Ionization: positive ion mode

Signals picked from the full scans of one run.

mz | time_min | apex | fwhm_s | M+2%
255.942 | 3.91 | 8.6e3 | 2 | -
563.348 | 3.91 | 1.7e4 | 2 | -
561.858 | 3.91 | 1.1e4 | 2 | -
562.110 | 3.91 | 1.1e4 | 2 | -
399.769 | 3.91 | 6.3e3 | 17 | -
780.552 | 3.91 | 6.3e3 | 6 | -
745.117 | 3.91 | 5.9e3 | 2 | -
563.097 | 3.92 | 1.4e4 | 2 | -
574.355 | 3.93 | 1.9e4 | 2 | -
574.105 | 3.93 | 1.4e4 | 2 | -
573.115 | 3.93 | 1.2e4 | 2 | -
572.868 | 3.93 | 1.0e4 | 2 | -
575.346 | 3.93 | 1.0e4 | 2 | -
575.597 | 3.93 | 1.0e4 | 2 | -
759.798 | 3.93 | 5.8e3 | 2 | -
585.365 | 3.94 | 1.8e4 | 3 | -
584.119 | 3.94 | 1.7e4 | 2 | -
760.580 | 3.94 | 1.6e4 | 14 | -
585.110 | 3.94 | 1.5e4 | 2 | -
583.871 | 3.94 | 1.2e4 | 2 | -
785.606 | 3.94 | 6.9e3 | 3 | -
586.604 | 3.94 | 1.1e4 | 3 | -
596.366 | 3.95 | 2.3e4 | 2 | -
596.117 | 3.95 | 1.9e4 | 2 | -
786.590 | 3.95 | 1.0e4 | 3 | -
596.866 | 3.95 | 6.6e3 | 2 | -
595.129 | 3.95 | 1.9e4 | 2 | -
594.879 | 3.95 | 1.3e4 | 2 | -
597.607 | 3.95 | 1.1e4 | 2 | -
597.357 | 3.95 | 1.1e4 | 2 | -
607.372 | 3.96 | 2.4e4 | 2 | -
606.138 | 3.96 | 2.0e4 | 2 | -
605.882 | 3.96 | 1.6e4 | 2 | -
607.625 | 3.96 | 1.5e4 | 2 | -
801.835 | 3.96 | 6.9e3 | 2 | -
607.874 | 3.96 | 6.3e3 | 2 | -
786.605 | 3.96 | 1.1e4 | 4 | -
784.583 | 3.96 | 8.9e3 | 4 | -
606.635 | 3.96 | 6.9e3 | 2 | -
601.876 | 3.96 | 6.1e3 | 1 | -
618.382 | 3.97 | 2.5e4 | 2 | -
617.143 | 3.97 | 2.2e4 | 3 | -
618.128 | 3.97 | 2.0e4 | 2 | -
616.891 | 3.97 | 1.7e4 | 2 | -
619.621 | 3.97 | 1.6e4 | 1 | -
619.373 | 3.97 | 1.2e4 | 2 | -
816.841 | 3.97 | 8.0e3 | 2 | -
617.645 | 3.97 | 7.9e3 | 2 | -
498.105 | 3.97 | 7.4e3 | 2 | -
618.885 | 3.97 | 6.6e3 | 1 | -
498.311 | 3.97 | 6.5e3 | 2 | -
612.888 | 3.97 | 6.0e3 | 1 | -
688.687 | 3.97 | 1.1e4 | 2 | -
507.111 | 3.97 | 1.1e4 | 2 | -
507.903 | 3.97 | 1.0e4 | 2 | -
782.565 | 3.97 | 8.9e3 | 13 | -
629.387 | 3.98 | 3.0e4 | 2 | -
628.145 | 3.98 | 2.6e4 | 1 | -
629.139 | 3.98 | 2.3e4 | 2 | -
627.898 | 3.98 | 2.0e4 | 2 | -
508.106 | 3.98 | 1.3e4 | 2 | -
831.518 | 3.98 | 1.3e4 | 2 | -
506.915 | 3.98 | 1.1e4 | 2 | -
629.890 | 3.98 | 1.0e4 | 2 | -
628.649 | 3.98 | 9.2e3 | 2 | -
832.839 | 3.98 | 8.1e3 | 2 | -
831.852 | 3.98 | 7.2e3 | 2 | -
623.890 | 3.98 | 6.9e3 | 1 | -
641.633 | 3.98 | 1.8e4 | 2 | -
515.718 | 3.98 | 1.5e4 | 2 | -
757.203 | 3.98 | 1.3e4 | 4 | -
516.711 | 3.98 | 1.2e4 | 2 | -
630.381 | 3.98 | 1.2e4 | 2 | -
640.895 | 3.98 | 1.1e4 | 2 | -
845.857 | 3.98 | 1.1e4 | 2 | -
847.838 | 3.98 | 1.1e4 | 2 | -
517.113 | 3.98 | 1.1e4 | 2 | -
512.514 | 3.98 | 1.0e4 | 2 | -
639.657 | 3.98 | 9.8e3 | 2 | -
847.516 | 3.98 | 9.2e3 | 1 | -
503.707 | 3.98 | 7.2e3 | 2 | -
848.174 | 3.98 | 7.2e3 | 2 | -
631.864 | 3.98 | 7.0e3 | 2 | -
640.400 | 3.99 | 3.1e4 | 2 | -
639.157 | 3.99 | 3.1e4 | 2 | -
640.141 | 3.99 | 2.3e4 | 2 | -
638.909 | 3.99 | 2.3e4 | 2 | -
515.922 | 3.99 | 1.9e4 | 2 | -
516.916 | 3.99 | 1.8e4 | 2 | -
641.385 | 3.99 | 1.6e4 | 2 | -
634.901 | 3.99 | 9.5e3 | 2 | -
946.319 | 3.99 | 9.5e3 | 2 | -
517.698 | 3.99 | 9.2e3 | 1 | -
517.902 | 3.99 | 8.4e3 | 2 | -
512.311 | 3.99 | 7.7e3 | 2 | -
514.731 | 3.99 | 6.6e3 | 2 | -
518.098 | 3.99 | 6.1e3 | 1 | -
634.654 | 3.99 | 5.9e3 | 2 | -
650.161 | 3.99 | 3.5e4 | 2 | -
651.152 | 3.99 | 2.9e4 | 2 | -
524.728 | 3.99 | 2.6e4 | 3 | -
649.910 | 3.99 | 2.4e4 | 2 | -
524.928 | 3.99 | 1.9e4 | 2 | -
523.737 | 3.99 | 1.6e4 | 2 | -
760.583 | 3.99 | 1.4e4 | 6 | -
651.899 | 3.99 | 1.3e4 | 2 | -
797.216 | 3.99 | 1.3e4 | 6 | -
523.937 | 3.99 | 1.0e4 | 1 | -
523.537 | 3.99 | 1.0e4 | 2 | -
645.902 | 3.99 | 1.0e4 | 1 | -
526.505 | 3.99 | 9.1e3 | 2 | -
525.130 | 3.99 | 8.1e3 | 2 | -
525.302 | 3.99 | 7.4e3 | 2 | -
642.868 | 3.99 | 7.3e3 | 2 | -
526.117 | 3.99 | 6.6e3 | 1 | -
651.403 | 4.00 | 3.7e4 | 2 | -
524.529 | 4.00 | 2.2e4 | 2 | -
525.723 | 4.00 | 2.1e4 | 2 | -
652.895 | 4.00 | 1.7e4 | 2 | -
525.516 | 4.00 | 1.7e4 | 2 | -
653.880 | 4.00 | 1.0e4 | 2 | -
862.189 | 4.00 | 1.0e4 | 2 | -
521.121 | 4.00 | 9.9e3 | 2 | -
860.531 | 4.00 | 9.3e3 | 2 | -
558.359 | 4.00 | 8.5e3 | 1 | -
653.630 | 4.00 | 8.0e3 | 2 | -
646.878 | 4.00 | 7.9e3 | 2 | -
662.406 | 4.00 | 4.7e4 | 2 | -
533.532 | 4.00 | 4.1e4 | 2 | -
661.167 | 4.00 | 3.8e4 | 2 | -
662.154 | 4.00 | 3.6e4 | 3 | -
534.524 | 4.00 | 3.4e4 | 2 | -
533.330 | 4.00 | 3.0e4 | 2 | -
660.918 | 4.00 | 2.9e4 | 2 | -
533.729 | 4.00 | 2.7e4 | 3 | -
534.727 | 4.00 | 1.9e4 | 2 | -
532.541 | 4.00 | 1.8e4 | 2 | -
535.309 | 4.00 | 1.8e4 | 2 | -
530.125 | 4.00 | 1.6e4 | 2 | -
724.421 | 4.00 | 1.4e4 | 2 | -
661.669 | 4.00 | 1.4e4 | 2 | -
877.194 | 4.00 | 1.3e4 | 3 | -
529.924 | 4.00 | 1.2e4 | 1 | -
875.205 | 4.00 | 1.2e4 | 2 | -
535.711 | 4.00 | 1.1e4 | 2 | -
656.909 | 4.00 | 1.0e4 | 2 | -
664.636 | 4.00 | 9.9e3 | 2 | -
531.121 | 4.00 | 9.6e3 | 2 | -
529.134 | 4.00 | 9.4e3 | 2 | -
530.908 | 4.00 | 9.2e3 | 1 | -
534.107 | 4.00 | 8.3e3 | 1 | -
673.412 | 4.01 | 4.6e4 | 2 | -
542.539 | 4.01 | 3.6e4 | 2 | -
673.165 | 4.01 | 3.6e4 | 2 | -
543.536 | 4.01 | 3.4e4 | 2 | -
543.131 | 4.01 | 3.3e4 | 2 | -
671.923 | 4.01 | 2.9e4 | 2 | -
541.148 | 4.01 | 2.2e4 | 2 | -
541.548 | 4.01 | 2.1e4 | 2 | -
538.932 | 4.01 | 2.0e4 | 2 | -
544.323 | 4.01 | 2.0e4 | 2 | -
890.544 | 4.01 | 1.8e4 | 2 | -
673.910 | 4.01 | 1.6e4 | 2 | -
538.732 | 4.01 | 1.5e4 | 2 | -
664.883 | 4.01 | 1.3e4 | 2 | -
532.340 | 4.01 | 1.3e4 | 2 | -
675.894 | 4.01 | 1.3e4 | 2 | -
539.130 | 4.01 | 1.2e4 | 2 | -
667.914 | 4.01 | 1.0e4 | 2 | -
543.914 | 4.01 | 1.0e4 | 2 | -
786.595 | 4.01 | 9.3e3 | 3 | -
537.735 | 4.01 | 8.3e3 | 2 | -
298.043 | 4.01 | 4.9e4 | 1 | -
101.950 | 4.01 | 1.2e4 | 73 | -
231.907 | 4.01 | 9.4e3 | 9 | -
551.932 | 4.02 | 4.5e4 | 2 | -
672.179 | 4.02 | 4.4e4 | 2 | -
542.137 | 4.02 | 4.2e4 | 2 | -
550.357 | 4.02 | 3.9e4 | 2 | -
549.951 | 4.02 | 3.9e4 | 2 | -
552.336 | 4.02 | 3.8e4 | 2 | -
541.347 | 4.02 | 3.1e4 | 2 | -
553.123 | 4.02 | 2.5e4 | 2 | -
551.544 | 4.02 | 2.4e4 | 2 | -
684.918 | 4.02 | 2.3e4 | 2 | -
674.908 | 4.02 | 2.2e4 | 2 | -
546.544 | 4.02 | 1.7e4 | 2 | -
544.513 | 4.02 | 1.4e4 | 2 | -
890.891 | 4.02 | 1.3e4 | 5 | -
889.885 | 4.02 | 1.3e4 | 2 | -
556.120 | 4.02 | 1.2e4 | 2 | -
542.739 | 4.02 | 1.2e4 | 2 | -
547.315 | 4.02 | 1.0e4 | 3 | -
675.643 | 4.02 | 9.1e3 | 2 | -
545.517 | 4.02 | 8.5e3 | 2 | -
548.313 | 4.02 | 7.5e3 | 2 | -
550.941 | 4.03 | 6.3e4 | 2 | -
683.183 | 4.03 | 6.2e4 | 2 | -
552.134 | 4.03 | 5.4e4 | 2 | -
561.140 | 4.03 | 5.3e4 | 3 | -
